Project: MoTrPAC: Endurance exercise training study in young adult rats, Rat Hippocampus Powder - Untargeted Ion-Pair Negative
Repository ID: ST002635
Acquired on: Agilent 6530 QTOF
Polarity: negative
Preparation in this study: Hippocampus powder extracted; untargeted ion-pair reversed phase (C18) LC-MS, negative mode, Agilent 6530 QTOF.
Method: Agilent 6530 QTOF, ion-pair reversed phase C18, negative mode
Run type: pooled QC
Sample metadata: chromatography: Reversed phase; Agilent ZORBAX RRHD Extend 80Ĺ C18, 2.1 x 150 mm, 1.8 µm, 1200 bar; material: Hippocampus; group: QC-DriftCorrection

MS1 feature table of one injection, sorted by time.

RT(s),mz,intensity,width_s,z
1020,425.276,3.9e3,11,-
1020,535.223,3.3e3,10,-
1020,359.296,1.9e3,8,-
1020,465.176,1.8e3,12,-
1020,731.533,1.5e3,15,-
1020,699.230,1.4e3,9,-
1020,511.257,1.1e3,9,-
1021,613.560,3.4e3,12,1
1021,756.499,3.3e3,7,1
1021,652.504,2.9e3,6,1
1021,617.226,2.5e3,10,-
1021,873.776,2.4e3,7,1
1021,614.250,1.9e3,11,1
1021,977.773,1.8e3,6,1
1021,620.200,1.5e3,10,-
1021,636.421,1.5e3,14,-
1021,427.276,1.2e3,14,-
1021,803.611,1.2e3,17,-
1021,1064.828,1.0e3,8,-
1022,649.527,4.3e3,7,1
1022,1011.858,3.7e3,13,1
1022,753.524,2.6e3,7,-
1022,611.277,2.2e3,7,-
1022,734.507,2.0e3,7,1
1022,635.411,1.2e3,8,-
1022,985.831,1.2e3,13,1
1022,935.555,1.1e3,7,1
1022,1027.909,9.7e2,6,-
1023,428.252,2.7e3,12,-
1023,782.546,1.9e3,12,-
1023,639.400,1.5e3,10,-
1023,1014.812,1.4e3,9,1
1023,513.230,1.2e3,16,-
1024,1029.875,4.1e3,14,1
1024,510.254,2.6e3,12,-
1024,886.575,2.0e3,24,-
1024,431.227,1.7e3,10,-
1024,538.198,1.6e3,8,-
1024,426.279,1.6e3,13,-
1024,454.223,1.4e3,11,-
1024,429.254,1.4e3,7,-
1024,835.536,1.4e3,19,-
1024,856.555,1.3e3,23,-
1025,1013.863,2.0e3,10,1
1025,959.965,1.5e3,9,-
1025,507.279,1.5e3,15,-
1025,1069.599,1.2e3,7,2
1025,640.404,1.1e3,7,-
1026,937.480,2.0e3,10,2
1026,845.561,1.6e3,26,-
1026,889.530,1.5e3,7,-
1026,927.462,1.1e3,13,-
1027,957.474,1.7e3,12,2
1027,572.311,1.3e3,8,-
1027,476.260,1.3e3,10,-
1027,734.615,1.3e3,8,-
1027,594.555,1.2e3,5,-
1028,615.534,3.6e3,8,1
1028,394.258,3.4e3,8,1
1028,947.971,2.6e3,11,2
1028,958.966,2.1e3,11,2
1028,697.536,1.1e3,6,-
1028,590.392,1.0e3,7,-
1029,391.284,4.6e3,6,1
1029,564.345,2.9e3,7,1
1029,593.552,1.6e3,8,-
1029,725.626,1.3e3,11,-
1029,473.286,1.0e3,7,-
1030,1158.999,3.8e3,12,2
1030,977.911,3.2e3,9,1
1030,763.583,1.5e3,35,-
1030,810.493,1.2e3,9,1
1031,1105.037,2.7e3,10,2
1031,463.288,1.3e3,9,-
1032,1180.002,1.3e3,11,2
1032,744.622,1.3e3,8,-
1032,901.590,1.3e3,27,-
1032,778.582,9.8e2,27,-
1033,1137.513,2.9e3,13,2
1033,958.622,1.9e3,37,-
1033,882.516,1.2e3,13,-
1033,863.607,1.1e3,9,-
1033,1115.018,1.1e3,11,2
1034,446.332,3.7e3,7,1
1035,409.311,3.0e3,8,1
1035,820.599,2.1e3,4,-
1035,961.605,1.0e3,7,-
1035,954.573,9.9e2,13,-
1036,762.583,4.4e3,51,-
1036,845.556,2.1e3,20,-
1037,472.347,3.4e3,8,1
1037,469.030,2.4e3,16,-
1037,959.621,1.3e3,29,-
1037,337.235,1.1e3,25,-
1037,557.322,1.0e3,14,-
1038,819.588,3.6e3,25,-
1038,762.528,2.0e3,5,-
1038,713.618,1.1e3,12,1
1039,705.577,2.4e3,25,-
1039,956.637,2.0e3,47,-
1039,847.561,1.5e3,10,1
1040,836.531,1.4e3,8,-
1040,854.564,1.3e3,28,-
1040,814.547,1.2e3,8,-
1041,928.535,2.0e3,23,-
1041,834.648,1.3e3,35,-
1042,704.574,4.1e3,29,-
1042,881.637,4.0e3,38,-
1042,652.597,3.2e3,27,-
1042,834.586,1.7e3,21,-
1042,916.589,1.1e3,14,-
1043,780.552,2.2e3,11,-
1043,944.580,1.9e3,26,-
1043,857.557,1.5e3,23,-
1043,734.620,1.4e3,44,-
1043,862.574,1.1e3,7,-
1044,670.629,3.0e3,29,-
1044,427.322,2.6e3,9,1
1044,711.616,2.1e3,20,-
1044,898.599,1.4e3,15,-
1044,962.551,1.2e3,10,-
1045,819.632,2.8e3,17,-
1045,801.613,2.3e3,39,-
1045,840.492,2.2e3,8,-
1045,387.026,2.0e3,18,-
1045,924.483,1.0e3,7,-
1046,873.565,2.0e3,19,-
1046,850.553,1.6e3,18,1
1046,878.559,1.5e3,14,-
1046,963.489,1.2e3,31,-
1047,746.614,2.8e3,31,-
1047,494.329,1.8e3,30,-
1047,955.655,1.5e3,19,-
1047,836.625,1.2e3,47,1
1048,901.571,1.1e3,13,-
1049,867.585,4.2e3,28,-
1049,389.310,3.6e3,26,-
